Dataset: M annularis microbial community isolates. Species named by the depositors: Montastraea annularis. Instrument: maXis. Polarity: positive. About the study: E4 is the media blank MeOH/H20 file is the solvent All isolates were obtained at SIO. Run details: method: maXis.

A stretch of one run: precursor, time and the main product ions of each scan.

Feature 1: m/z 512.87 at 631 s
510.35|100%;469.35|44%;166.09|43%;
450.81|41%;226.96|41%;147.99|39%;
467.32|38%;410.22|37%;510.30|37%;
511.35|36%

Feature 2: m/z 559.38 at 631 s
559.38|100%;557.44|41%;444.88|33%;
498.80|32%;269.96|28%;347.32|27%;
445.89|27%;393.32|26%;308.91|25%;
344.84|25%

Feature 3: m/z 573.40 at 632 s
573.40|100%;240.99|62%;114.80|59%;
377.89|58%;571.86|58%;458.84|56%;
410.87|55%;282.16|52%;306.87|52%;
347.88|51%

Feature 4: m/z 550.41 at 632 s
550.63|100%;550.41|48%;519.34|24%;
408.30|22%;467.24|22%;502.83|21%;
550.49|21%;420.79|20%;434.86|20%;
213.11|20%

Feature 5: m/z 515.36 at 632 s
513.41|100%;515.36|84%;379.92|55%;
243.23|53%;306.16|40%;317.10|38%;
130.16|35%;367.56|34%;308.88|34%;
515.41|34%

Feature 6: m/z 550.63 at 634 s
550.63|100%;281.04|38%;530.80|35%;
266.87|34%;462.81|34%;142.94|34%;
279.88|31%;441.30|31%;542.36|30%;
382.83|29%

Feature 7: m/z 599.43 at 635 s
599.42|100%;539.79|91%;401.60|86%;
300.85|79%;560.10|76%;311.29|71%;
574.34|71%;537.81|68%;597.65|68%;
391.19|64%

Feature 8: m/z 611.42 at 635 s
611.42|100%;543.81|48%;609.34|48%;
185.65|42%;543.95|39%;500.87|32%;
420.83|30%;411.33|30%;574.39|30%;
608.38|30%

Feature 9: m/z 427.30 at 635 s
226.95|100%;425.37|78%;360.86|60%;
265.15|36%;359.87|35%;276.62|32%;
361.85|31%;372.25|31%;391.04|31%;
357.15|30%

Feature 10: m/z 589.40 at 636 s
589.39|100%;322.87|65%;587.43|39%;
395.87|37%;554.36|36%;589.44|35%;
137.21|34%;303.87|34%;550.01|33%;
589.71|32%

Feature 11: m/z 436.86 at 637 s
437.23|100%;371.16|62%;184.89|27%;
293.14|27%;359.13|27%;240.92|26%;
388.85|26%;435.26|25%;341.89|25%;
369.14|24%

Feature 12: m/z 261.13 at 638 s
261.13|100%;149.01|46%;205.37|41%;
105.50|40%;205.87|37%;232.05|37%;
104.91|30%;116.85|5%

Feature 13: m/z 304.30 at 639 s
304.30|100%;140.04|35%;212.24|32%;
261.91|29%;178.11|21%;238.87|20%;
200.14|20%;211.06|20%;288.37|20%;
234.91|18%

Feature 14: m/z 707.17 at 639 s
707.17|100%;345.38|46%;641.19|44%;
169.26|42%;594.85|42%;371.16|39%;
510.81|39%;461.31|38%;707.50|37%;
423.29|35%

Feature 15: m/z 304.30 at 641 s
304.30|100%;135.18|15%;213.24|14%;
217.52|14%;304.17|14%;211.13|13%;
156.90|12%;286.28|12%;225.95|12%;
166.47|12%

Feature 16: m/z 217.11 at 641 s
217.10|100%;200.93|48%;197.54|29%;
174.13|24%;108.91|22%;215.13|18%;
189.09|16%;206.56|9%;140.89|6%

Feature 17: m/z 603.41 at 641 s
601.47|100%;603.41|86%;601.46|67%;
330.16|42%;603.46|42%;543.17|40%;
432.36|38%;453.21|38%;500.78|38%;
465.87|37%

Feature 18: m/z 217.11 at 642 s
217.11|100%;176.10|20%;200.93|20%;
172.52|19%;183.09|18%;197.10|17%;
163.12|15%;162.11|13%;217.31|3%

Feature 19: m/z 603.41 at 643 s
603.42|100%;600.35|50%;185.14|49%;
531.79|47%;301.71|46%;601.45|42%;
426.66|37%;539.79|37%;334.97|35%;
408.89|34%

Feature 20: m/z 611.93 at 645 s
611.93|100%;482.86|35%;132.99|31%;
611.80|31%;364.81|29%;358.08|28%;
542.33|28%;610.39|27%;422.51|27%;
363.86|26%

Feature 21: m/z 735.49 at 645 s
121.75|100%;735.49|68%;733.53|54%;
458.84|51%;620.93|46%;665.44|45%;
735.54|44%;538.66|41%;488.78|40%;
401.22|38%

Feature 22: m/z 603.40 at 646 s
603.40|100%;600.37|56%;422.84|44%;
432.27|44%;601.47|44%;185.13|35%;
265.96|35%;325.02|35%;536.78|34%;
420.85|33%

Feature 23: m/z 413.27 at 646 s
371.16|100%;413.27|75%;340.89|53%;
299.00|51%;398.86|43%;413.31|43%;
368.88|42%;218.92|41%;410.31|41%;
372.16|40%

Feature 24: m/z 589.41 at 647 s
589.43|100%;589.39|67%;227.12|42%;
587.46|42%;342.85|41%;369.15|39%;
420.82|39%;587.41|39%;371.16|37%;
515.50|37%

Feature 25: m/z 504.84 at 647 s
439.15|100%;392.85|53%;371.16|46%;
322.86|45%;216.92|43%;288.93|43%;
303.89|43%;304.86|41%;172.28|40%;
502.35|38%

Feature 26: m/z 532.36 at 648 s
532.37|100%;529.41|70%;529.38|69%;
242.93|52%;422.83|48%;278.18|47%;
529.84|47%;462.89|45%;467.83|44%;
306.19|43%

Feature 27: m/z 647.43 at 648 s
647.44|100%;158.97|44%;644.87|36%;
306.21|33%;534.85|27%;421.87|27%;
444.88|26%;430.92|25%;362.93|25%;
356.82|24%

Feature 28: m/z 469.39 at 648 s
469.31|100%;196.98|40%;283.17|35%;
411.29|35%;467.29|35%;467.79|35%;
240.12|33%;467.00|33%;401.94|32%;
371.16|31%

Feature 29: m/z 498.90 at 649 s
226.95|100%;158.96|42%;322.86|38%;
496.32|26%;498.82|25%;240.92|24%;
208.24|23%;372.87|23%;436.86|21%;
383.83|21%

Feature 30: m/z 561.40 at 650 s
561.40|100%;322.88|90%;378.89|90%;
360.85|84%;559.38|81%;309.90|79%;
344.82|77%;388.89|77%;312.89|76%;
450.81|76%

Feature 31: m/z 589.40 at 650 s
589.40|100%;587.41|66%;161.92|41%;
331.95|38%;518.93|38%;556.39|37%;
522.77|36%;584.93|34%;300.16|34%;
309.32|34%

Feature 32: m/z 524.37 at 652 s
524.67|100%;390.87|96%;438.84|76%;
381.29|69%;290.87|65%;317.87|63%;
480.90|62%;237.22|61%;246.86|59%;
441.29|59%

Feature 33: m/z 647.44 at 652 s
647.43|100%;262.91|47%;558.80|47%;
647.16|42%;381.99|41%;515.92|36%;
226.94|36%;645.50|36%;490.80|35%;
647.51|35%

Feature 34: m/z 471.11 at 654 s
471.33|100%;471.11|73%;469.39|50%;
265.96|44%;197.97|41%;172.11|31%;
471.25|29%;371.19|28%;345.04|28%;
276.93|25%

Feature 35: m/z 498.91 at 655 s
226.95|100%;158.96|56%;362.92|43%;
218.48|41%;390.85|37%;316.67|32%;
496.36|32%;430.92|32%;403.31|31%;
454.78|31%

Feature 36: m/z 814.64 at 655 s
184.07|100%;814.64|70%;306.20|63%;
513.82|56%;645.33|56%;384.23|54%;
814.55|54%;388.84|46%;677.77|44%;
107.97|43%

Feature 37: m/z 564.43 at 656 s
226.95|100%;564.42|79%;294.93|42%;
562.87|39%;359.14|31%;562.38|28%;
120.35|27%;478.18|27%;389.25|26%;
158.96|26%

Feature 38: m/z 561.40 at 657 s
559.38|100%;240.92|75%;298.69|68%;
558.43|65%;555.03|64%;558.11|64%;
154.82|62%;107.97|61%;550.81|61%;
450.81|60%

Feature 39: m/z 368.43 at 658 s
368.42|100%;366.19|38%;368.24|31%;
222.90|31%;366.42|31%;324.32|28%;
213.11|27%;243.66|26%;164.92|26%;
349.28|26%

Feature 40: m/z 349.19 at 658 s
349.18|100%;347.25|46%;214.97|37%;
280.96|35%;237.90|29%;165.14|28%;
332.90|28%;221.97|24%;240.92|23%;
284.05|23%

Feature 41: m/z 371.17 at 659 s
368.43|100%;369.43|65%;371.17|60%;
151.73|37%;346.93|33%;305.81|32%;
302.22|29%;222.91|28%;369.38|28%;
283.26|27%

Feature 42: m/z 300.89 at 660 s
212.24|100%;212.92|98%;299.19|98%;
301.22|98%;298.27|96%;252.87|84%;
301.24|84%;200.93|82%;184.89|71%;
218.95|71%

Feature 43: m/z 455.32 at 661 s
455.31|100%;413.27|52%;182.93|50%;
371.88|46%;452.80|46%;197.98|45%;
452.32|43%;385.18|42%;451.80|40%;
416.35|39%

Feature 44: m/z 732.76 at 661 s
262.90|100%;465.86|98%;398.88|95%;
288.90|88%;490.77|86%;456.95|77%;
625.78|75%;226.95|74%;505.32|70%;
594.34|70%

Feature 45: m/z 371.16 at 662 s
371.17|100%;368.42|79%;369.43|65%;
369.26|38%;371.22|38%;324.94|34%;
249.27|33%;222.91|31%;245.15|31%;
328.16|30%

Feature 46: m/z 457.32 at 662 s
455.30|100%;457.31|67%;457.34|65%;
389.32|41%;158.97|40%;457.15|40%;
387.24|37%;455.33|37%;217.09|36%;
376.65|36%

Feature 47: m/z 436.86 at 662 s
437.23|100%;371.16|97%;325.89|54%;
393.88|48%;216.92|45%;434.71|41%;
435.23|39%;370.87|38%;362.87|34%;
390.19|33%

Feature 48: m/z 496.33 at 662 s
362.93|100%;226.95|96%;158.96|61%;
294.94|60%;358.14|39%;359.14|30%;
366.86|27%;323.06|27%;494.29|27%;
135.00|24%

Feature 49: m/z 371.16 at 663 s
371.16|100%;369.43|71%;242.68|34%;
343.03|31%;226.95|31%;304.97|30%;
240.92|30%;242.85|28%;300.88|28%;
345.95|27%

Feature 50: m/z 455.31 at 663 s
409.83|100%;455.31|100%;372.17|79%;
385.19|78%;285.05|76%;159.02|66%;
172.10|64%;216.92|63%;322.28|62%;
413.28|62%

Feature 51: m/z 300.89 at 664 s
212.23|100%;301.20|67%;229.16|59%;
252.88|57%;186.89|56%;232.97|56%;
299.35|51%;184.89|33%;301.09|33%;
251.93|27%

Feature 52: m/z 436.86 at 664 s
437.24|100%;371.16|51%;437.18|51%;
222.91|49%;374.24|47%;184.99|45%;
240.92|45%;308.90|45%;325.89|45%;
409.15|44%

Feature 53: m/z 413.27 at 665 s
413.29|100%;413.26|99%;146.50|56%;
310.91|53%;413.33|46%;411.31|44%;
373.17|42%;301.89|41%;142.98|39%;
342.89|39%

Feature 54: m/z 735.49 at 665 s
735.48|100%;733.54|52%;430.91|45%;
600.79|41%;657.44|41%;224.47|40%;
362.93|39%;206.14|36%;661.71|33%;
158.97|33%

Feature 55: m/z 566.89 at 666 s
226.95|100%;430.91|67%;362.93|50%;
158.99|40%;402.94|37%;564.84|34%;
373.17|33%;169.11|33%;346.87|33%;
363.92|33%

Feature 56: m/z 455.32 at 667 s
455.33|100%;140.96|48%;455.29|47%;
164.92|45%;181.09|45%;452.81|45%;
390.85|42%;419.26|40%;385.18|38%;
385.23|38%

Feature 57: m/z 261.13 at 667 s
261.13|100%;138.43|35%;147.54|34%;
199.14|30%;259.28|29%;163.23|29%;
218.93|29%;172.36|25%;259.17|23%;
258.13|21%

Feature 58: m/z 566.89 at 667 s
226.95|100%;158.96|53%;362.93|33%;
430.92|32%;180.46|24%;222.91|24%;
498.90|23%;132.20|23%;212.11|23%;
274.14|22%

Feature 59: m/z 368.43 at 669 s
368.42|100%;253.49|36%;161.94|32%;
301.21|29%;368.32|28%;143.11|26%;
240.93|23%;302.88|22%;368.47|21%;
302.14|19%

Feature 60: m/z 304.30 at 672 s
304.30|100%;273.15|26%;301.88|20%;
259.90|18%;275.05|17%;176.95|16%;
212.24|16%;304.17|15%;302.39|14%;
287.03|12%

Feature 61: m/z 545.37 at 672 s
545.37|100%;240.92|57%;543.39|45%;
158.97|33%;342.84|30%;129.99|29%;
479.33|29%;170.97|29%;282.97|29%;
545.39|29%

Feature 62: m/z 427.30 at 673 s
226.95|100%;158.97|36%;425.29|27%;
427.31|21%;184.88|21%;386.19|21%;
242.91|20%;427.34|19%;311.32|19%;
371.17|18%

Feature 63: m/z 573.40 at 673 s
573.41|100%;236.79|89%;325.86|89%;
460.85|88%;323.13|80%;408.15|80%;
265.97|78%;346.86|78%;322.86|72%;
462.80|70%

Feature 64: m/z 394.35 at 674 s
394.35|100%;134.10|11%;323.26|8%;
322.25|4%;226.95|3%;135.10|3%;
329.24|2%;392.38|2%;325.46|2%;
254.52|2%

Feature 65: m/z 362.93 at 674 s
226.95|100%;158.97|90%;363.15|29%;
301.88|24%;341.13|22%;159.96|22%;
300.88|20%;361.26|19%;361.14|17%;
182.11|17%

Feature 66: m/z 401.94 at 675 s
265.97|100%;399.21|92%;202.09|51%;
302.23|44%;336.84|42%;188.88|37%;
254.10|36%;129.99|35%;315.15|30%;
255.20|29%

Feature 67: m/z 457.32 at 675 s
457.31|100%;301.89|32%;388.86|28%;
252.88|28%;455.30|26%;207.21|24%;
454.30|24%;390.88|23%;230.89|22%;
256.95|21%

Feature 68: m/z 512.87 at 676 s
510.84|100%;443.16|57%;510.34|49%;
107.97|48%;168.41|48%;511.34|48%;
393.65|47%;444.86|47%;242.00|45%;
466.88|45%

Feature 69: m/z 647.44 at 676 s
647.43|100%;226.95|57%;645.51|30%;
512.87|28%;554.74|26%;330.88|25%;
362.91|25%;645.49|25%;262.90|24%;
100.62|24%

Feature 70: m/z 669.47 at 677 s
669.47|100%;562.39|50%;151.54|42%;
283.27|42%;265.96|40%;158.97|38%;
401.93|38%;158.99|38%;316.85|37%;
312.33|36%

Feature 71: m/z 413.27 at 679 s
413.29|100%;264.87|54%;115.81|53%;
277.15|53%;282.87|49%;411.19|49%;
318.85|46%;265.97|45%;322.88|45%;
371.16|45%

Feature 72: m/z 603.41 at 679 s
603.40|100%;603.44|42%;601.47|36%;
445.79|23%;603.53|23%;262.91|22%;
281.88|22%;554.81|21%;578.76|19%;
267.97|19%

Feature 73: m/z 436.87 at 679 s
371.17|100%;437.24|71%;173.71|65%;
302.85|58%;243.94|57%;396.28|49%;
426.81|47%;181.09|45%;320.87|45%;
435.25|43%

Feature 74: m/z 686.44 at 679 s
683.43|100%;593.31|87%;238.26|84%;
248.14|81%;155.02|78%;604.76|78%;
612.91|76%;686.54|73%;586.31|72%;
417.90|70%

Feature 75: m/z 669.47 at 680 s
669.46|100%;669.84|47%;129.99|45%;
298.46|34%;499.91|34%;390.90|33%;
422.66|33%;420.86|32%;610.77|32%;
421.87|31%

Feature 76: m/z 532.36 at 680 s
226.95|100%;530.37|61%;532.36|60%;
362.93|56%;225.20|54%;466.83|52%;
230.93|49%;521.37|44%;325.82|43%;
529.43|42%

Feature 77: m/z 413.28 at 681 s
413.27|100%;371.16|70%;139.92|56%;
374.17|54%;413.28|54%;372.18|53%;
398.84|49%;260.95|46%;217.04|44%;
285.57|43%

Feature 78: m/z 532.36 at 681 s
226.96|100%;532.38|77%;529.36|70%;
530.37|62%;242.92|57%;158.97|46%;
364.83|44%;310.84|42%;363.83|37%;
329.27|35%

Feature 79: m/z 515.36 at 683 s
515.37|100%;378.17|59%;512.82|51%;
107.97|50%;243.95|49%;513.40|47%;
374.90|45%;226.96|44%;344.82|41%;
158.97|37%

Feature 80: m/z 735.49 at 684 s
735.49|100%;733.54|57%;566.90|56%;
245.96|51%;664.78|48%;226.96|46%;
625.75|46%;655.72|44%;490.81|44%;
193.00|43%

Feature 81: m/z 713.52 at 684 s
713.52|100%;514.91|22%;312.89|21%;
311.30|21%;274.70|19%;626.28|19%;
439.15|18%;668.42|18%;506.82|17%;
649.55|17%

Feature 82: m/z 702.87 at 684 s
430.91|100%;566.88|72%;465.24|65%;
331.21|57%;158.97|56%;369.91|56%;
670.02|56%;636.25|53%;615.80|52%;
634.52|52%

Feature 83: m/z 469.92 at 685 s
265.97|100%;467.29|90%;226.95|82%;
467.81|56%;117.06|47%;345.82|47%;
467.56|42%;158.96|41%;95.09|40%;
203.95|40%

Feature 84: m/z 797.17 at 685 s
226.96|100%;797.17|56%;730.78|48%;
528.32|41%;681.25|41%;492.76|40%;
420.86|39%;584.76|39%;197.98|35%;
553.84|34%

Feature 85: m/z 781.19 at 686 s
781.19|100%;226.95|69%;371.16|69%;
712.13|53%;729.32|53%;577.90|51%;
240.93|50%;777.56|49%;420.86|47%;
672.47|47%

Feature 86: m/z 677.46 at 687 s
677.46|100%;675.48|62%;172.14|40%;
589.28|36%;362.82|35%;371.16|35%;
675.56|33%;370.88|31%;631.21|31%;
546.14|29%

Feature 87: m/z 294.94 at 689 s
158.97|100%;226.95|92%;113.53|39%;
146.09|38%;159.96|33%;295.15|26%;
277.16|25%;227.23|10%;279.03|8%;
138.04|6%

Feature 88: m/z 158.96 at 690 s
114.22|100%;145.07|96%;146.08|91%;
114.96|75%;144.08|58%;135.98|55%;
115.96|47%;158.74|25%;104.32|17%;
143.06|17%

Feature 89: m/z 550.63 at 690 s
550.63|100%;548.84|41%;547.94|38%;
548.43|32%;276.15|29%;523.46|29%;
442.76|28%;434.85|24%;417.24|24%;
519.85|24%

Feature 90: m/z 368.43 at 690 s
368.42|100%;258.83|20%;326.30|19%;
232.95|18%;259.12|18%;368.53|16%;
184.87|15%;320.48|13%;163.71|13%;
218.94|12%

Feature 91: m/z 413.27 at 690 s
413.28|100%;258.04|43%;384.13|40%;
371.16|39%;327.60|36%;372.15|35%;
358.97|33%;368.87|33%;110.35|32%;
240.92|29%

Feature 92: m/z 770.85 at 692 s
430.91|100%;226.95|66%;713.79|49%;
469.94|46%;616.30|46%;694.38|45%;
728.34|43%;361.19|41%;651.24|41%;
734.76|41%

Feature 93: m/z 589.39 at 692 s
589.39|100%;586.58|59%;589.42|59%;
587.42|55%;491.15|43%;226.90|40%;
388.85|40%;587.55|38%;415.25|38%;
554.36|38%

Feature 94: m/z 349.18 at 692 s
349.18|100%;157.58|38%;347.32|33%;
179.45|29%;282.96|27%;300.88|27%;
130.01|23%;346.11|21%;347.17|17%;
349.23|14%

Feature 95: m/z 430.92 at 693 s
226.95|100%;311.29|15%;429.32|12%;
143.91|11%;218.62|10%;158.96|8%;
265.96|8%;228.95|8%;300.90|8%;
431.21|8%

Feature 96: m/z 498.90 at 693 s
226.95|100%;158.96|38%;496.30|23%;
227.07|21%;390.85|19%;148.90|18%;
497.30|17%;164.24|17%;362.93|17%;
496.83|14%

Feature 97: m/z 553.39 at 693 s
550.62|100%;553.38|94%;551.37|50%;
551.63|44%;265.96|42%;550.49|41%;
232.69|31%;313.18|28%;348.91|28%;
226.97|27%

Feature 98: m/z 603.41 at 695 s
603.40|100%;600.36|48%;227.95|41%;
129.99|40%;265.96|36%;383.88|31%;
601.40|29%;601.47|28%;603.51|25%;
302.14|24%

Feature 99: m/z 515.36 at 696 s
515.35|100%;450.82|76%;384.83|63%;
243.94|62%;515.43|62%;226.95|58%;
310.96|57%;199.09|55%;294.94|52%;
118.05|51%

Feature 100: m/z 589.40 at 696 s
589.39|100%;589.44|71%;585.88|53%;
184.89|43%;530.35|43%;587.42|43%;
268.95|42%;420.18|42%;322.89|39%;
586.50|37%

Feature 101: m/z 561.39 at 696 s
559.38|100%;561.40|97%;330.91|56%;
444.89|52%;506.29|49%;304.97|41%;
385.81|38%;270.97|38%;402.18|38%;
218.92|37%

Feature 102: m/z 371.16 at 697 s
368.43|100%;371.16|79%;369.42|37%;
324.89|31%;188.14|27%;219.94|26%;
371.27|25%;115.55|24%;368.10|23%;
158.97|23%

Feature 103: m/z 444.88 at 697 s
243.95|100%;442.33|53%;442.23|52%;
409.27|46%;158.96|45%;237.13|43%;
238.91|43%;427.36|43%;443.33|42%;
445.28|39%

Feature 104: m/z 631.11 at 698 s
226.95|100%;631.12|73%;430.91|49%;
158.97|30%;357.14|28%;193.00|27%;
437.78|27%;430.01|25%;429.34|23%;
504.75|23%

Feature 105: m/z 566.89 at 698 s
362.93|100%;294.95|39%;158.97|35%;
226.95|32%;265.96|32%;372.17|21%;
364.94|19%;415.31|18%;430.92|18%;
563.35|18%

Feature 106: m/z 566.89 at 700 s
430.92|100%;362.93|100%;226.95|79%;
158.96|41%;295.94|39%;129.99|38%;
431.92|36%;294.94|33%;302.87|27%;
532.34|26%

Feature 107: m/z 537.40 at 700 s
265.97|100%;537.40|87%;401.97|33%;
129.99|31%;348.15|30%;488.34|29%;
267.97|28%;199.00|27%;198.96|27%;
215.55|27%

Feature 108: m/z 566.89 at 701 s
226.95|100%;430.92|66%;294.94|51%;
158.97|45%;458.85|35%;362.93|30%;
328.91|26%;532.38|24%;564.87|22%;
374.88|20%

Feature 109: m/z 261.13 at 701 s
261.13|100%;158.97|23%;255.65|18%;
259.53|11%;196.07|9%;258.26|9%;
140.52|8%;221.94|4%

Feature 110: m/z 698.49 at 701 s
698.49|100%;226.95|78%;629.30|41%;
698.81|38%;566.89|36%;372.30|33%;
498.98|32%;644.81|32%;430.92|31%;
577.81|30%

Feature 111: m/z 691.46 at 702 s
691.46|100%;689.52|23%;160.98|17%;
406.59|17%;426.82|17%;430.90|15%;
158.97|14%;269.02|14%;370.90|14%;
420.88|13%

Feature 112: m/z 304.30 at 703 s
304.30|100%;213.24|13%;212.24|11%;
223.87|11%;159.59|10%;250.14|9%;
304.15|8%;304.34|8%;288.14|8%;
286.17|8%

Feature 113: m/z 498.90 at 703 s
226.95|100%;158.97|38%;362.93|35%;
126.27|15%;246.75|14%;496.33|14%;
388.84|12%;98.41|11%;177.70|11%;
365.20|11%

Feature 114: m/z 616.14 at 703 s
241.10|100%;158.97|95%;613.19|94%;
612.90|90%;614.17|84%;582.88|83%;
595.86|83%;199.14|81%;502.89|81%;
389.88|79%

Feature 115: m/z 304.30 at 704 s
304.30|100%;212.24|20%;302.18|8%;
274.14|8%;102.93|7%;243.10|7%;
243.97|7%;216.07|7%;236.98|7%;
300.17|6%

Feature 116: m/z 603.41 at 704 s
603.41|100%;601.46|67%;129.99|56%;
487.85|38%;226.56|34%;544.88|34%;
301.21|31%;400.90|31%;356.89|29%;
422.18|29%

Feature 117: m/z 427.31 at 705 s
226.95|100%;311.29|21%;118.90|18%;
158.97|18%;358.15|16%;361.87|15%;
155.53|14%;425.19|14%;425.26|14%;
342.85|13%

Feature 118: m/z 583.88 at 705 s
534.84|100%;311.01|79%;243.95|74%;
583.51|69%;490.82|65%;341.88|62%;
583.88|62%;242.93|60%;299.31|60%;
399.88|60%
